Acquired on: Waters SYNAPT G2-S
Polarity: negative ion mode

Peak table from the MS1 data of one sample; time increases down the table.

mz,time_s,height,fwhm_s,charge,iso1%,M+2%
552.499,782,1.1e3,8,1,33,-
831.573,782,8.1e2,9,-,-,-
760.509,782,5.2e2,11,-,-,-
841.429,782,4.8e2,9,-,-,-
568.495,782,4.5e2,9,1,42,-
327.233,782,4.2e2,10,-,-,-
700.495,782,4.1e2,19,-,-,-
843.507,782,3.5e2,11,-,-,-
588.467,782,2.9e2,12,-,-,-
652.423,782,2.7e2,8,-,-,-
910.566,782,2.6e2,13,-,-,-
365.342,783,1.4e3,7,1,26,-
681.411,783,9.0e2,6,1,31,-
213.016,783,4.7e2,12,-,-,-
588.477,783,4.3e2,8,-,-,-
527.295,783,3.6e2,18,-,-,-
483.276,783,3.4e2,11,-,-,-
598.503,783,3.1e2,9,-,-,-
777.566,783,2.5e2,12,-,-,-
806.491,784,4.0e2,24,-,-,-
884.565,785,7.7e2,15,-,-,-
787.544,785,6.7e2,23,1,78,-
805.556,785,6.4e2,4,-,-,-
878.555,785,5.5e2,6,1,53,-
789.557,785,4.3e2,11,-,-,-
847.451,785,4.2e2,15,-,-,-
719.518,785,3.8e2,20,-,-,-
824.538,785,3.1e2,15,-,-,-
712.498,785,2.7e2,8,-,-,-
737.531,785,2.7e2,10,-,-,-
815.427,785,2.7e2,12,-,-,-
339.327,787,9.5e2,6,-,-,-
667.525,787,4.3e2,14,-,-,-
879.593,787,4.3e2,14,-,-,-
835.535,787,3.8e2,5,-,-,-
453.393,788,7.8e2,7,-,-,-
851.469,788,5.6e2,16,-,-,-
666.398,788,4.8e2,11,-,-,-
837.439,788,2.9e2,26,-,-,-
874.473,789,2.8e2,8,-,-,-
862.450,790,6.2e2,18,-,-,-
931.522,790,3.0e2,26,-,-,-
850.448,790,2.9e2,11,-,-,-
832.517,790,2.6e2,12,-,-,-
678.434,790,2.5e2,31,-,-,-
911.577,791,3.0e2,7,-,-,-
806.561,791,3.0e2,35,-,-,-
101.934,791,2.7e2,32,-,-,-
795.571,791,2.6e2,10,-,-,-
788.525,792,9.6e2,27,-,-,-
666.404,792,6.4e2,10,1,45,-
862.431,792,3.8e2,16,-,-,-
848.535,792,3.3e2,16,-,-,-
787.556,792,2.8e2,13,-,-,-
843.520,792,2.5e2,7,-,-,-
869.531,792,2.4e2,13,-,-,-
838.557,793,8.4e2,12,-,-,-
811.536,793,5.2e2,16,-,-,-
841.491,793,4.0e2,7,-,-,-
718.513,793,3.5e2,7,-,-,-
566.477,794,8.7e2,11,1,42,-
715.513,794,8.1e2,12,-,-,-
867.520,794,6.4e2,8,-,-,-
834.537,794,3.1e2,4,-,-,-
776.560,795,6.2e2,8,-,-,-
149.995,799,8.0e2,6,-,-,-
248.973,799,4.5e2,6,-,-,-
868.458,799,4.3e2,8,-,-,-
761.541,799,3.0e2,6,-,-,-
726.528,799,2.6e2,7,-,-,-
736.529,801,4.1e2,5,-,-,-
97.934,802,1.4e3,5,-,-,-
139.930,802,1.4e3,5,-,-,-
143.923,802,9.9e2,7,-,-,-
735.523,802,4.3e2,6,-,-,-
824.530,803,1.0e3,8,-,-,-
884.561,803,8.9e2,9,-,-,-
952.585,803,7.4e2,9,-,-,-
693.471,803,7.2e2,25,-,-,-
817.557,804,1.7e3,10,-,-,-
846.526,804,1.6e3,6,1,51,52
735.514,804,1.6e3,8,-,-,-
756.514,804,1.5e3,5,1,61,-
908.536,804,1.5e3,8,-,-,-
673.480,804,1.5e3,6,-,-,-
789.525,804,1.4e3,7,-,-,-
690.507,804,1.4e3,8,-,-,-
872.540,804,1.4e3,4,1,78,40
856.504,804,1.3e3,8,-,-,-
880.479,804,1.3e3,7,-,-,-
821.525,804,1.2e3,6,1,79,-
901.545,804,1.2e3,6,-,-,-
367.357,804,1.2e3,6,-,-,-
911.564,804,1.1e3,8,-,-,-
695.460,804,1.1e3,6,-,-,-
746.561,804,1.1e3,10,-,-,-
580.360,804,1.0e3,8,-,-,-
900.556,804,9.8e2,7,-,-,-
707.483,804,9.5e2,6,-,-,-
553.313,804,8.8e2,9,-,-,-
719.486,804,8.8e2,8,-,-,-
890.637,804,8.5e2,10,-,-,-
793.496,804,6.7e2,8,-,-,-
283.264,804,6.6e2,24,-,-,-
759.524,804,6.1e2,7,-,-,-
892.649,804,5.9e2,5,-,-,-
880.507,804,4.9e2,10,-,-,-
926.513,805,1.7e3,3,-,-,-
795.551,805,1.5e3,4,-,-,-
907.531,805,1.4e3,6,-,-,-
114.934,805,1.4e3,8,-,-,-
948.506,805,1.4e3,5,-,-,-
824.559,805,1.2e3,14,1,50,-
818.525,805,1.2e3,8,-,-,-
719.528,805,1.1e3,9,-,-,-
819.517,805,1.0e3,8,-,-,-
855.500,805,9.4e2,7,-,-,-
920.491,805,9.0e2,4,-,-,-
871.564,805,8.8e2,5,-,-,-
792.514,805,6.9e2,9,-,-,-
862.454,806,1.5e3,7,1,60,-
469.255,806,1.2e3,4,-,-,-
645.324,806,1.2e3,4,-,-,-
947.507,806,8.0e2,4,-,-,-
831.500,806,7.1e2,8,-,-,-
806.532,806,6.0e2,7,-,-,-
539.298,806,5.1e2,9,-,-,-
640.194,807,1.6e3,5,-,-,-
872.556,807,1.6e3,9,-,-,-
564.329,807,1.5e3,7,1,40,-
327.232,807,1.4e3,8,-,-,-
504.309,807,1.3e3,4,-,-,-
452.277,807,1.1e3,9,-,-,-
281.248,807,1.1e3,12,-,-,-
810.554,807,1.0e3,7,-,-,-
794.567,807,1.0e3,13,-,-,-
990.477,807,9.5e2,9,-,-,-
612.329,807,8.8e2,7,-,-,-
552.308,807,6.9e2,9,-,-,-
540.329,807,6.8e2,6,-,-,-
450.261,807,6.0e2,5,-,-,-
566.342,807,5.8e2,9,-,-,-
796.465,807,5.6e2,6,-,-,-
829.558,807,4.5e2,14,-,-,-
689.556,808,1.6e3,7,-,-,-
594.279,808,1.3e3,8,-,-,-
558.236,808,9.1e2,5,-,-,-
660.255,808,9.1e2,9,-,-,-
248.080,808,8.9e2,8,-,-,-
566.249,808,7.9e2,8,-,-,-
819.578,808,5.7e2,14,-,-,-
621.280,808,5.4e2,7,-,-,-
971.506,808,5.3e2,5,-,-,-
954.537,808,4.0e2,7,-,-,-
816.654,809,1.6e3,5,1,51,-
898.576,809,1.3e3,8,-,-,-
546.279,809,1.3e3,8,-,-,-
815.551,809,9.7e2,12,-,-,-
859.687,809,9.5e2,9,-,-,-
900.496,809,9.5e2,10,-,-,-
986.533,809,9.3e2,9,1,40,-
480.308,809,8.2e2,7,-,-,-
894.544,809,7.7e2,7,-,-,-
728.240,809,7.1e2,3,-,-,-
255.232,809,6.8e2,14,-,-,-
884.541,809,6.6e2,6,-,-,-
279.232,809,6.5e2,11,-,-,-
944.485,809,5.9e2,9,-,-,-
940.548,809,4.2e2,8,-,-,-
200.881,809,4.2e2,13,-,-,-
828.478,809,3.9e2,8,-,-,-
956.558,809,3.7e2,6,-,-,-
1054.517,809,3.5e2,12,-,-,-
300.810,809,3.2e2,6,-,-,-
636.252,811,1.4e3,8,1,50,-
647.295,811,1.2e3,8,-,-,-
704.237,811,1.0e3,9,-,-,-
873.562,811,8.7e2,8,-,-,-
824.542,811,5.5e2,5,-,-,-
407.153,811,5.5e2,11,-,-,-
782.491,811,5.4e2,6,-,-,-
637.273,811,4.7e2,9,-,-,-
966.563,811,4.0e2,8,-,-,-
614.269,811,3.5e2,8,-,-,-
799.662,811,3.0e2,5,-,-,-
199.090,812,9.2e2,10,-,-,-
544.264,812,7.3e2,8,-,-,-
185.075,812,7.1e2,14,-,-,-
968.480,812,5.9e2,9,1,64,-
800.673,812,5.3e2,6,-,-,-
399.187,812,5.2e2,8,-,-,-
946.569,812,5.1e2,7,-,-,-
790.497,812,5.0e2,8,-,-,-
1010.456,812,4.0e2,9,-,-,-
379.122,812,2.8e2,9,-,-,-
385.171,813,8.8e2,11,-,-,-
192.083,813,8.6e2,13,-,-,-
942.463,813,6.8e2,12,1,66,-
746.510,813,6.7e2,5,-,-,-
970.508,813,5.3e2,9,-,-,-
830.491,813,5.0e2,9,-,-,-
357.139,813,4.2e2,6,-,-,-
171.946,813,4.0e2,6,-,-,-
393.139,814,3.9e2,11,-,-,-
218.982,814,3.7e2,6,-,-,-
178.067,814,3.2e2,9,-,-,-
296.616,815,1.3e3,13,2,39,-
371.157,815,6.7e2,10,-,-,-
89.024,815,4.1e2,11,-,-,-
297.616,815,4.1e2,8,-,-,-
268.868,816,5.7e2,13,-,-,-
838.563,816,4.4e2,3,-,-,-
404.842,816,3.1e2,6,-,-,-
206.898,817,1.5e3,15,1,18,-
238.931,817,9.0e2,7,-,-,-
157.012,817,5.4e2,20,-,-,-
366.929,817,3.5e2,5,-,-,-
240.929,817,3.3e2,7,-,-,-
154.947,817,3.1e2,11,-,-,-
410.859,818,1.2e3,16,-,-,-
546.834,818,1.1e3,10,-,-,-
478.846,818,9.9e2,14,-,-,-
374.906,818,5.5e2,15,-,-,-
360.974,818,5.0e2,11,-,-,-
398.866,818,4.5e2,8,-,-,-
258.915,818,4.4e2,16,-,-,-
834.756,818,3.9e2,11,-,-,-
166.911,818,3.2e2,6,-,-,-
330.879,818,3.2e2,5,-,-,-
602.825,818,3.1e2,5,-,-,-
766.768,818,3.0e2,9,-,-,-
298.942,819,5.5e2,24,-,-,-
654.843,819,4.9e2,21,-,-,-
102.957,819,4.4e2,27,-,-,-
292.986,819,3.9e2,15,-,-,-
336.855,819,3.3e2,11,-,-,-
306.918,820,9.6e2,18,-,-,-
308.916,820,3.7e2,21,-,-,-
614.820,821,9.7e2,8,-,-,-
592.872,821,8.8e2,6,-,-,-
796.831,821,8.6e2,7,1,28,-
1022.744,821,8.3e2,6,-,-,-
442.892,821,8.2e2,11,-,-,-
750.795,821,7.9e2,12,-,-,-
578.865,821,7.9e2,12,-,-,-
524.885,821,7.6e2,10,-,-,-
682.808,821,7.3e2,10,-,-,-
456.898,821,6.2e2,14,-,-,-
970.730,821,5.1e2,7,-,-,-
1090.730,821,5.1e2,6,-,-,-
909.783,821,4.4e2,7,-,-,-
564.935,821,4.0e2,7,-,-,-
580.862,821,3.5e2,6,-,-,-
434.918,821,3.3e2,14,-,-,-
970.810,823,1.7e3,6,-,-,-
426.922,823,1.2e3,9,-,-,-
766.852,823,1.0e3,5,-,-,-
818.783,823,1.0e3,9,-,-,-
718.852,823,1.0e3,8,-,-,-
954.755,823,1.0e3,7,-,-,-
886.769,823,1.0e3,7,-,-,-
933.806,823,9.4e2,5,-,-,-
932.804,823,9.2e2,5,-,-,-
1140.778,823,9.2e2,5,-,-,-
938.793,823,8.8e2,5,-,-,-
972.798,823,8.7e2,5,-,-,-
756.815,823,8.6e2,10,-,-,-
870.808,823,8.5e2,9,-,-,-
728.845,823,8.0e2,8,-,-,-
904.812,823,8.0e2,7,-,-,-
1001.798,823,7.9e2,6,-,-,-
660.860,823,7.7e2,8,-,-,-
828.838,823,7.6e2,5,-,-,-
646.855,823,7.2e2,10,-,-,-
880.794,823,7.0e2,7,-,-,-
891.827,823,7.0e2,5,-,-,-
510.880,823,6.3e2,12,-,-,-
896.824,823,6.2e2,8,-,-,-
562.896,823,6.1e2,8,-,-,-
839.815,823,5.7e2,4,-,-,-
922.813,823,5.7e2,6,-,-,-
1000.799,823,5.5e2,10,-,-,-
915.795,823,4.9e2,6,-,-,-
698.869,823,4.7e2,12,-,-,-
630.883,823,4.3e2,11,-,-,-
714.842,823,4.0e2,7,-,-,-
358.935,823,4.0e2,13,-,-,-
1062.765,823,3.9e2,6,-,-,-
994.778,823,3.8e2,9,-,-,-
464.877,823,3.4e2,23,-,-,-
790.814,823,3.1e2,18,-,-,-
813.797,823,2.5e2,11,-,-,-
332.921,824,1.5e3,8,-,-,-
978.798,824,1.5e3,5,1,36,-
650.866,824,1.3e3,11,-,-,-
824.802,824,1.3e3,6,-,-,-
910.810,824,1.1e3,5,-,-,-
1006.786,824,1.1e3,7,-,-,-
800.844,824,1.0e3,6,-,-,-
1028.765,824,9.8e2,5,-,-,-
786.840,824,8.9e2,7,-,-,-
967.801,824,8.8e2,5,-,-,-
842.823,824,8.2e2,5,-,-,-
1096.752,824,8.2e2,5,-,-,-
836.826,824,8.1e2,6,-,-,-
290.949,824,7.8e2,18,-,-,-
864.819,824,7.0e2,9,-,-,-
960.785,824,6.7e2,6,-,-,-
918.800,824,6.6e2,8,-,-,-
854.825,824,6.6e2,6,-,-,-
975.785,824,6.5e2,9,-,-,-
734.825,824,6.5e2,11,-,-,-
948.782,824,6.2e2,6,1,47,-
1084.757,824,5.5e2,6,-,-,-
850.817,824,5.4e2,5,-,-,-
1016.771,824,5.3e2,8,1,88,-
578.870,824,5.3e2,11,-,-,-
1054.770,824,5.2e2,5,-,-,-
812.809,824,4.9e2,9,-,-,-
1152.740,824,4.8e2,6,-,-,-
326.903,824,4.4e2,19,-,-,-
1032.769,824,4.1e2,8,-,-,-
782.827,824,3.8e2,10,-,-,-
905.799,824,3.7e2,7,-,-,-
954.778,824,3.5e2,9,-,-,-
668.838,824,3.3e2,15,-,-,-
859.811,824,3.1e2,8,-,-,-
222.961,824,2.7e2,11,-,-,-
688.831,825,1.3e3,6,-,-,-
620.843,825,1.0e3,5,-,-,-
892.790,825,1.0e3,6,-,-,-
552.857,825,9.6e2,5,-,-,-
494.910,825,6.9e2,10,-,-,-
902.742,825,6.4e2,8,-,-,-
666.840,825,6.0e2,8,-,-,-
802.816,825,5.6e2,10,-,-,-
964.751,825,4.8e2,5,-,-,-
365.886,825,4.6e2,11,-,-,-
744.821,825,3.9e2,8,-,-,-
722.832,825,3.8e2,19,-,-,-
462.877,825,3.7e2,13,-,-,-
676.834,825,3.3e2,11,-,-,-
630.794,825,3.2e2,13,-,-,-
896.773,825,2.9e2,10,-,-,-
594.846,825,2.6e2,6,-,-,-
530.865,826,8.4e2,8,-,-,-
598.852,826,8.1e2,8,-,-,-
394.890,826,7.6e2,13,-,-,-
806.791,826,4.0e2,13,-,-,-
812.798,826,3.7e2,13,-,-,-
600.851,826,3.2e2,21,-,-,-
698.777,826,2.6e2,25,-,-,-
294.952,826,2.5e2,16,-,-,-
534.842,827,5.2e2,15,-,-,-
366.929,827,3.6e2,12,-,-,-
874.769,827,3.6e2,13,-,-,-
670.818,828,5.6e2,4,-,-,-
466.851,828,3.2e2,9,-,-,-
434.913,828,3.2e2,10,-,-,-
397.861,828,2.8e2,11,-,-,-
624.867,828,2.5e2,7,-,-,-
154.947,829,4.5e2,10,-,-,-
195.913,829,3.6e2,40,-,-,-
232.914,829,3.1e2,12,-,-,-
738.805,830,4.0e2,6,-,-,-
762.502,830,3.3e2,10,-,-,-
766.534,830,2.8e2,8,-,-,-
382.895,831,7.7e2,12,-,-,-
586.855,831,7.1e2,16,-,-,-
200.881,831,5.9e2,11,-,-,-
398.868,831,3.1e2,7,-,-,-
99.926,831,2.9e2,15,-,-,-
232.926,831,2.9e2,9,-,-,-
604.829,831,2.9e2,12,-,-,-
496.880,831,2.5e2,7,-,-,-
450.882,832,1.1e3,12,-,-,-
268.868,832,6.6e2,11,-,-,-
172.958,832,3.9e2,11,-,-,-
117.929,832,3.4e2,11,-,-,-
330.880,832,3.2e2,9,-,-,-
392.885,832,2.9e2,8,-,-,-
255.233,832,2.8e2,9,-,-,-
292.925,833,9.6e2,9,-,-,-
314.907,833,4.4e2,12,-,-,-
148.957,833,3.2e2,13,-,-,-
172.886,833,3.1e2,10,-,-,-
428.902,833,2.9e2,11,-,-,-
271.874,833,2.4e2,8,-,-,-
518.870,835,1.2e3,13,-,-,-
360.911,835,7.5e2,12,-,-,-
580.839,835,4.8e2,10,-,-,-
336.854,835,4.7e2,9,-,-,-
352.918,835,4.5e2,11,-,-,-
284.931,835,4.4e2,11,-,-,-
602.825,835,3.1e2,11,-,-,-
596.811,835,2.8e2,9,-,-,-
472.833,835,2.5e2,9,-,-,-
644.849,836,4.5e2,9,-,-,-
536.844,836,3.0e2,10,-,-,-
308.099,836,2.8e2,12,-,-,-
